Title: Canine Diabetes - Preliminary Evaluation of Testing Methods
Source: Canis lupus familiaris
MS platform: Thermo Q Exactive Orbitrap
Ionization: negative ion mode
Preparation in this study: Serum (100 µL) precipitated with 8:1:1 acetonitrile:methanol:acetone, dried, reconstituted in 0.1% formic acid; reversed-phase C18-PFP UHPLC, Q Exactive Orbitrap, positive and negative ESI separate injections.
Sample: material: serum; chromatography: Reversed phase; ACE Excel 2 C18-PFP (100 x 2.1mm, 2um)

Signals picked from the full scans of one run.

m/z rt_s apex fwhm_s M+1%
608.636 41 1.8e5 1 -
668.587 41 1.8e5 2 -
606.653 41 1.7e5 2 -
595.584 41 1.7e5 2 -
756.522 41 1.6e5 2 -
692.549 41 1.6e5 2 -
810.485 41 1.5e5 2 -
615.641 41 1.4e5 1 -
545.656 41 1.3e5 2 -
642.618 41 1.0e5 1 -
466.728 41 6.0e5 2 -
458.697 41 3.8e5 2 -
599.599 41 3.2e5 2 56
224.865 41 3.1e5 2 -
604.613 41 2.7e5 1 -
633.593 41 2.5e5 2 -
684.543 41 2.4e5 2 -
609.629 41 2.3e5 2 59
816.476 41 2.3e5 2 -
575.635 41 2.2e5 1 -
507.648 41 2.1e5 2 -
690.534 41 2.1e5 2 -
657.559 41 2.0e5 2 -
624.563 41 1.9e5 1 -
546.655 41 1.8e5 2 -
623.563 41 1.8e5 2 -
602.614 41 1.6e5 2 -
636.566 41 1.5e5 2 -
681.523 41 1.4e5 1 -
526.683 41 1.3e5 2 -
862.409 41 1.2e5 1 -
176.962 41 1.2e5 2 -
751.504 41 1.1e5 1 -
647.591 41 1.0e5 2 -
628.579 41 6.0e5 2 50
574.615 41 5.3e5 2 -
802.459 41 5.2e5 2 -
686.539 41 4.4e5 2 36
566.626 41 4.4e5 2 -
508.669 41 4.4e5 2 -
640.607 41 4.0e5 2 -
812.485 41 3.7e5 2 -
576.658 41 3.7e5 2 -
594.626 41 3.7e5 2 -
626.585 41 3.6e5 2 -
536.667 41 2.7e5 2 -
658.558 41 2.6e5 2 -
593.586 41 2.2e5 1 -
594.583 41 2.1e5 1 -
659.555 41 2.1e5 1 -
808.462 41 2.0e5 1 -
662.572 41 2.0e5 1 66
517.676 41 1.9e5 1 -
627.580 41 1.8e5 1 -
656.570 41 1.7e5 1 -
400.738 41 1.7e5 2 -
565.606 41 1.6e5 1 -
342.779 41 1.6e5 2 -
546.696 41 1.6e5 2 -
662.525 41 1.5e5 2 -
651.542 41 1.3e5 1 -
544.657 41 1.0e5 2 -
804.455 41 5.6e5 2 -
586.594 41 5.5e5 2 -
362.791 41 4.7e5 2 -
528.636 41 4.4e5 2 -
588.593 41 4.2e5 2 -
350.765 41 4.2e5 2 -
584.597 41 4.1e5 2 -
596.624 41 3.9e5 2 -
412.718 41 3.9e5 2 -
480.706 41 3.7e5 2 -
822.424 41 2.9e5 2 -
653.541 41 2.5e5 2 -
652.542 41 2.4e5 2 -
598.616 41 2.4e5 2 -
516.654 41 2.3e5 3 -
800.459 41 2.2e5 2 -
238.842 41 2.1e5 2 -
612.598 41 2.0e5 1 -
298.798 41 1.9e5 2 -
828.457 41 1.9e5 1 -
632.574 41 1.8e5 1 -
744.497 41 1.7e5 2 52
704.504 41 1.6e5 2 -
646.544 41 1.6e5 2 -
639.607 41 1.6e5 2 -
654.535 41 1.5e5 2 -
671.557 41 1.4e5 1 -
213.086 41 1.4e5 2 -
524.643 41 1.4e5 1 -
617.615 41 1.4e5 2 -
540.659 41 1.3e5 1 -
637.564 41 1.2e5 2 -
631.548 41 9.9e4 1 -
468.680 41 5.4e5 2 -
236.845 41 5.2e5 3 -
820.424 41 3.4e5 2 -
472.675 41 3.1e5 2 -
526.638 41 2.9e5 2 -
408.725 41 2.2e5 2 -
830.456 41 1.9e5 2 -
824.417 41 1.9e5 1 -
306.830 41 1.9e5 2 -
541.640 41 1.1e5 1 -
664.613 41 9.7e4 1 -
596.582 41 9.5e4 1 -
354.759 42 5.5e5 2 -
288.769 42 4.7e5 3 -
360.794 42 3.3e5 2 -
818.425 42 2.4e5 2 -
530.634 42 2.2e5 2 -
466.683 42 2.2e5 2 -
422.747 42 2.1e5 2 -
644.552 42 1.7e5 2 -
576.612 42 1.6e5 2 -
754.524 42 1.4e5 2 -
604.567 42 1.2e5 2 -
741.476 42 9.6e4 2 -
622.627 42 8.7e4 2 -
304.832 42 5.4e5 2 -
470.677 42 5.2e5 2 -
302.835 42 5.0e5 2 -
410.721 42 4.5e5 2 -
478.708 42 4.5e5 2 -
420.750 42 4.2e5 2 -
538.665 42 3.2e5 2 -
476.712 42 2.3e5 2 -
418.753 42 2.3e5 2 -
488.737 42 2.2e5 2 -
602.569 42 2.0e5 2 -
356.757 42 2.0e5 2 -
590.586 42 1.7e5 2 -
105.957 42 1.7e5 3 -
370.823 42 1.7e5 2 -
199.033 42 1.7e5 1 -
246.874 42 1.7e5 2 -
428.782 42 1.1e5 1 -
842.475 42 1.1e5 2 -
702.510 42 1.1e5 2 -
234.848 42 4.9e5 2 -
228.813 42 4.3e5 3 -
148.904 42 3.9e5 1 -
146.906 42 3.6e5 1 -
244.877 42 2.5e5 2 -
191.995 42 2.1e5 2 -
372.820 42 1.9e5 2 -
120.928 42 1.9e5 1 -
430.778 42 1.6e5 2 -
482.704 42 1.6e5 2 -
582.602 42 1.1e5 2 -
230.811 42 1.0e5 2 -
161.994 42 4.7e5 2 -
85.029 42 3.9e5 1 -
591.568 42 1.8e5 2 -
163.991 42 1.4e5 1 -
176.889 42 1.3e5 1 -
168.078 42 6.5e5 1 -
576.566 42 6.4e5 2 -
284.099 42 6.3e5 1 -
578.563 42 6.2e5 2 -
580.560 42 3.8e5 2 -
334.126 42 3.7e5 1 -
627.535 42 2.6e5 1 -
148.944 42 1.7e5 1 -
638.520 42 1.1e5 1 -
274.792 42 6.6e5 3 -
678.505 42 6.3e5 1 -
498.638 42 6.1e5 1 -
810.392 42 5.7e5 2 -
448.668 42 5.6e5 3 -
458.651 42 5.5e5 2 -
518.607 42 5.5e5 1 -
680.501 42 5.1e5 1 -
676.509 42 5.0e5 1 -
574.568 42 5.0e5 2 -
516.610 42 4.8e5 1 -
332.751 42 4.6e5 3 -
520.604 42 4.5e5 1 -
622.542 42 4.5e5 1 -
566.582 42 4.4e5 2 -
462.645 42 4.3e5 1 -
556.597 42 4.2e5 3 -
808.397 42 4.1e5 2 -
616.553 42 4.0e5 1 -
790.428 42 3.9e5 1 -
404.686 42 3.9e5 1 -
694.478 42 3.6e5 1 -
674.511 42 3.5e5 1 -
814.388 42 3.3e5 1 -
647.529 42 3.2e5 1 -
134.866 42 3.2e5 1 -
398.695 42 3.2e5 1 -
346.728 42 3.1e5 3 -
190.039 42 2.9e5 1 -
696.475 42 2.9e5 1 -
736.465 42 2.8e5 1 -
100.004 42 2.8e5 1 -
634.524 42 2.7e5 1 -
649.526 42 2.7e5 1 -
